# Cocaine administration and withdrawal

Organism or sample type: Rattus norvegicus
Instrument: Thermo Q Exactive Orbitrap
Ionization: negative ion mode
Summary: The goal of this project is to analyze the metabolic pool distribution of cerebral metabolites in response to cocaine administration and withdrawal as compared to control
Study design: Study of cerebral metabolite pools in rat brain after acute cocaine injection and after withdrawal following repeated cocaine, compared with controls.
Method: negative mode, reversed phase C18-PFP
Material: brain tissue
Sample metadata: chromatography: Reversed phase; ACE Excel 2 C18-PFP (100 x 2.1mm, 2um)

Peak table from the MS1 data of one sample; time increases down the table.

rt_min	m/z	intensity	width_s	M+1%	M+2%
2.91	398.9	6.2e5	2	27	19
2.91	396.3	1.6e5	2	-	-
2.91	821.0	8.9e4	2	53	-
2.91	818.9	8.5e4	2	-	-
2.91	620.2	7.2e4	2	40	-
2.91	618.2	6.3e4	2	51	-
2.91	822.9	5.3e4	3	47	-
2.92	736.0	2.1e5	2	36	-
2.93	371.1	1.3e5	2	22	10
2.93	443.9	8.7e4	2	29	-
2.93	474.3	4.3e4	4	-	-
2.94	360.1	5.4e5	4	19	-
2.94	245.1	2.8e5	2	18	2
2.94	362.1	1.9e5	4	17	3
2.94	605.9	1.2e5	2	32	-
2.94	537.1	6.6e4	1	40	22
2.94	783.2	6.1e4	2	45	-
2.94	491.0	4.0e4	1	36	-
2.94	723.0	1.3e5	3	43	28
2.94	898.0	5.7e4	3	53	-
2.95	720.9	2.8e5	3	43	-
2.96	743.1	4.4e4	3	35	-
2.96	745.2	4.1e4	3	38	-
3.00	735.9	6.4e4	2	22	-
3.02	255.1	7.1e5	2	16	2
3.02	750.9	2.5e5	2	45	19
3.02	375.2	5.2e4	2	28	-
3.02	528.3	4.4e4	2	29	-
3.08	970.3	6.0e4	2	31	-
3.09	265.1	2.0e5	2	14	6
3.10	293.1	8.6e4	2	16	9
3.13	226.1	1.2e5	2	19	30
3.14	484.7	1.7e5	2	-	-
3.14	509.0	8.2e4	2	26	-
3.14	754.0	5.3e4	2	38	-
3.15	242.0	9.0e5	2	15	-
3.15	244.0	8.6e5	2	10	1
3.15	486.8	2.6e5	2	30	-
3.15	488.8	1.4e5	2	19	6
3.15	486.1	7.6e4	2	-	-
